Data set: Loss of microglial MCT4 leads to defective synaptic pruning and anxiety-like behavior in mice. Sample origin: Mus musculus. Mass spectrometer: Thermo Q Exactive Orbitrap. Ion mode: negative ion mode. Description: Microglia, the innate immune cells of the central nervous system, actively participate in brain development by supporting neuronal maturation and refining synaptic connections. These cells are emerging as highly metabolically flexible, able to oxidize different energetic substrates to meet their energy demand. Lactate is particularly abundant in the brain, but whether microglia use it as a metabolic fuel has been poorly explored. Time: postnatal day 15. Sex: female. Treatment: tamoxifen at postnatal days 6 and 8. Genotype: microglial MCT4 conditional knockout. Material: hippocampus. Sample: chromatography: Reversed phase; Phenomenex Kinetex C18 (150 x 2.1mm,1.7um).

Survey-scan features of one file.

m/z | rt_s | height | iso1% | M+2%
122.984 | 35 | 4.9e4 | - | -
142.015 | 35 | 4.9e4 | - | -
751.115 | 35 | 4.8e4 | - | -
587.120 | 35 | 4.6e4 | - | -
585.052 | 35 | 4.4e4 | - | -
100.002 | 35 | 3.0e4 | - | -
189.988 | 35 | 2.0e4 | - | -
529.121 | 35 | 6.0e4 | - | -
315.002 | 36 | 2.7e4 | - | -
356.029 | 36 | 2.1e4 | - | -
406.001 | 36 | 2.0e4 | - | -
110.974 | 36 | 1.3e4 | - | -
146.050 | 36 | 5.0e4 | - | -
199.966 | 36 | 1.5e4 | - | -
400.989 | 36 | 1.4e4 | - | -
328.058 | 37 | 7.0e4 | - | -
154.927 | 37 | 5.7e4 | - | -
140.005 | 37 | 2.9e4 | - | -
286.060 | 37 | 1.8e4 | - | -
133.990 | 37 | 1.6e4 | - | -
164.894 | 37 | 1.5e4 | - | -
259.970 | 37 | 6.5e4 | - | -
247.970 | 37 | 5.9e4 | - | -
197.969 | 37 | 4.8e4 | - | -
137.034 | 37 | 3.0e4 | - | -
170.892 | 37 | 2.8e4 | - | -
239.937 | 37 | 2.6e4 | - | -
281.969 | 37 | 2.4e4 | - | -
150.947 | 37 | 2.0e4 | - | -
303.012 | 37 | 1.9e4 | - | -
74.960 | 37 | 1.5e4 | - | -
189.863 | 37 | 1.3e4 | - | -
242.985 | 37 | 1.1e4 | - | -
182.058 | 37 | 7.1e4 | - | -
244.059 | 37 | 6.7e4 | - | -
100.984 | 37 | 6.5e4 | - | -
202.002 | 37 | 4.3e4 | - | -
331.071 | 37 | 3.6e4 | - | -
193.962 | 37 | 3.5e4 | - | -
154.011 | 37 | 3.2e4 | - | -
496.087 | 37 | 2.8e4 | - | -
108.936 | 37 | 2.7e4 | - | -
369.021 | 37 | 2.5e4 | - | -
229.998 | 37 | 2.1e4 | - | -
249.966 | 37 | 2.1e4 | - | -
192.964 | 37 | 2.1e4 | - | -
244.013 | 37 | 2.0e4 | - | -
344.023 | 37 | 1.4e4 | - | -
256.049 | 37 | 8.0e3 | - | -
160.976 | 38 | 8.6e4 | - | -
234.975 | 38 | 7.6e4 | - | -
236.971 | 38 | 3.7e4 | - | -
177.967 | 38 | 2.3e4 | - | -
84.989 | 38 | 2.2e4 | - | -
218.005 | 38 | 1.6e4 | - | -
112.039 | 38 | 1.3e4 | - | -
103.002 | 38 | 9.1e4 | - | -
277.032 | 38 | 8.5e4 | - | -
217.029 | 38 | 7.2e4 | - | -
197.974 | 38 | 6.5e4 | - | -
266.088 | 38 | 6.0e4 | - | -
221.029 | 38 | 5.8e4 | - | -
155.045 | 38 | 4.3e4 | - | -
239.986 | 38 | 3.9e4 | - | -
320.075 | 38 | 3.3e4 | - | -
72.991 | 38 | 5.8e4 | - | -
254.088 | 38 | 4.7e4 | - | -
90.008 | 38 | 4.2e4 | - | -
284.098 | 38 | 3.9e4 | - | -
307.114 | 38 | 3.8e4 | - | -
206.010 | 38 | 2.3e4 | - | -
81.951 | 39 | 9.6e4 | - | -
325.125 | 39 | 9.3e4 | - | -
521.033 | 39 | 7.2e4 | - | -
121.990 | 39 | 5.8e4 | - | -
282.119 | 39 | 5.7e4 | - | -
128.006 | 39 | 5.6e4 | - | -
536.997 | 39 | 5.3e4 | - | -
646.047 | 39 | 4.9e4 | - | -
429.955 | 39 | 4.3e4 | - | -
430.954 | 39 | 4.2e4 | - | -
101.070 | 39 | 2.5e4 | - | -
93.969 | 39 | 1.8e4 | - | -
174.087 | 39 | 1.0e5 | - | -
87.044 | 39 | 8.2e4 | - | -
250.020 | 39 | 8.1e4 | - | -
108.011 | 39 | 6.0e4 | - | -
376.032 | 39 | 5.5e4 | - | -
122.975 | 39 | 5.0e4 | - | -
112.984 | 39 | 3.8e4 | - | -
466.122 | 39 | 3.5e4 | - | -
318.095 | 39 | 3.3e4 | - | -
503.043 | 39 | 3.2e4 | - | -
254.033 | 39 | 2.9e4 | - | -
121.039 | 39 | 2.9e4 | - | -
80.963 | 39 | 2.8e4 | - | -
264.109 | 39 | 1.9e4 | - | -
632.116 | 39 | 1.0e5 | - | -
410.127 | 39 | 8.6e4 | - | -
220.118 | 39 | 6.5e4 | - | -
